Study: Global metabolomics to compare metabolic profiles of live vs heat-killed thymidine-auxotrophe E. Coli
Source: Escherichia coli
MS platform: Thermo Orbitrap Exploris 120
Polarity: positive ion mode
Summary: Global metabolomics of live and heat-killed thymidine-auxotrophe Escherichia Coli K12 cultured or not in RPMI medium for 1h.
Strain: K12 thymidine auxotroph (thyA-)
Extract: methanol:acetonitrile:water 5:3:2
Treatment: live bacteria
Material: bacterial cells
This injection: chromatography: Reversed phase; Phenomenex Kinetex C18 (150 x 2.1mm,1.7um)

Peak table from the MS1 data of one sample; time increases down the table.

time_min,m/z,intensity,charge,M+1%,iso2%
4.15,153.998,3.3e4,-,-,-
4.16,143.959,1.3e5,-,-,-
4.16,185.985,9.9e4,-,-,-
4.16,91.009,9.8e4,-,-,-
4.16,386.874,5.4e4,-,-,-
4.16,81.521,7.3e5,-,-,-
4.16,83.038,9.4e4,-,-,-
4.16,101.012,7.5e4,-,-,-
4.16,121.023,3.6e4,-,-,-
4.17,112.520,2.6e5,-,-,-
4.17,234.957,1.8e5,-,-,-
4.17,69.495,9.6e4,-,-,-
4.17,91.028,9.4e4,-,-,-
4.17,109.516,7.8e4,-,-,-
4.17,145.930,5.5e4,-,-,-
4.17,163.491,5.4e4,-,-,-
4.17,170.985,5.1e4,-,-,-
4.17,121.534,5.0e4,-,-,-
4.17,426.798,4.8e4,-,-,-
4.17,252.071,4.7e4,-,-,-
4.17,108.015,4.6e4,-,-,-
4.17,88.004,3.4e4,-,-,-
4.17,175.977,3.3e4,-,-,-
4.17,172.996,6.0e4,-,-,-
4.17,160.966,5.4e4,-,-,-
4.17,196.997,5.0e4,-,-,-
4.17,119.957,4.8e4,-,-,-
4.18,182.980,8.5e4,-,-,-
4.18,284.267,5.1e4,-,-,-
4.18,165.994,4.2e4,-,-,-
4.18,119.536,1.1e6,-,-,-
4.18,142.967,5.1e4,-,-,-
4.18,332.887,3.4e4,-,-,-
4.19,91.505,3.0e5,-,-,-
4.19,402.821,5.7e4,-,-,-
4.19,247.468,3.6e4,-,-,-
4.19,133.975,8.4e4,-,-,-
4.19,149.988,6.1e4,-,-,-
4.19,100.112,5.3e4,-,-,-
4.19,369.352,3.6e4,-,-,-
4.19,99.056,6.2e4,-,-,-
4.19,113.518,4.7e4,-,-,-
4.19,214.040,4.4e4,-,-,-
4.19,83.039,3.4e4,-,-,-
4.20,303.904,4.9e4,-,-,-
4.20,221.994,4.7e4,-,-,-
4.20,181.988,4.1e4,-,-,-
4.20,199.181,3.8e4,-,-,-
4.20,225.987,3.6e4,-,-,-
4.20,68.993,1.1e6,-,-,-
4.20,155.003,2.1e5,-,-,-
4.20,481.725,5.9e4,-,-,-
4.20,78.501,5.6e4,-,-,-
4.20,120.025,5.5e4,-,-,-
4.20,381.800,5.0e4,-,-,-
4.20,249.939,4.6e4,-,-,-
4.20,114.961,4.3e4,-,-,-
4.20,161.494,3.4e4,-,-,-
4.21,91.028,8.8e4,-,-,-
4.21,101.012,8.4e4,-,-,-
4.21,210.024,5.8e4,-,-,-
4.21,249.957,5.3e4,-,-,-
4.21,87.506,4.3e4,-,-,-
4.21,81.521,7.6e5,-,-,-
4.21,112.519,1.7e5,-,-,-
4.21,130.008,1.1e5,-,-,-
4.21,78.999,1.0e5,-,-,-
4.21,126.987,6.6e4,-,-,-
4.21,138.495,5.0e4,-,-,-
4.21,163.965,4.1e4,-,-,-
4.22,90.507,5.9e5,-,-,-
4.22,182.980,6.5e4,-,-,-
4.22,108.023,5.8e4,-,-,-
4.22,150.128,4.3e4,-,-,-
4.22,120.037,1.0e5,-,-,-
4.22,200.991,7.8e4,-,-,-
4.22,101.060,5.8e4,-,-,-
4.22,318.792,4.9e4,-,-,-
4.22,211.438,4.6e4,-,-,-
4.22,271.227,4.1e4,-,-,-
4.22,113.519,3.9e4,-,-,-
4.22,199.001,3.8e4,-,-,-
4.22,143.107,3.6e4,-,-,-
4.22,155.967,3.3e4,-,-,-
4.23,99.015,6.2e4,-,-,-
4.23,170.488,4.8e4,-,-,-
4.23,175.480,4.4e4,-,-,-
4.23,172.991,4.3e4,-,-,-
4.23,303.058,4.2e4,-,-,-
4.23,69.495,3.7e4,-,-,-
4.23,127.972,3.3e4,-,-,-
4.23,184.986,7.1e5,-,-,-
4.23,112.520,1.8e5,-,-,-
4.23,105.520,1.2e5,-,-,-
4.23,185.985,8.7e4,-,-,-
4.23,204.089,4.2e4,-,-,-
4.23,163.990,3.5e4,-,-,-
4.24,190.967,7.4e4,-,-,-
4.24,172.996,5.7e4,-,-,-
4.24,394.788,4.8e4,-,-,-
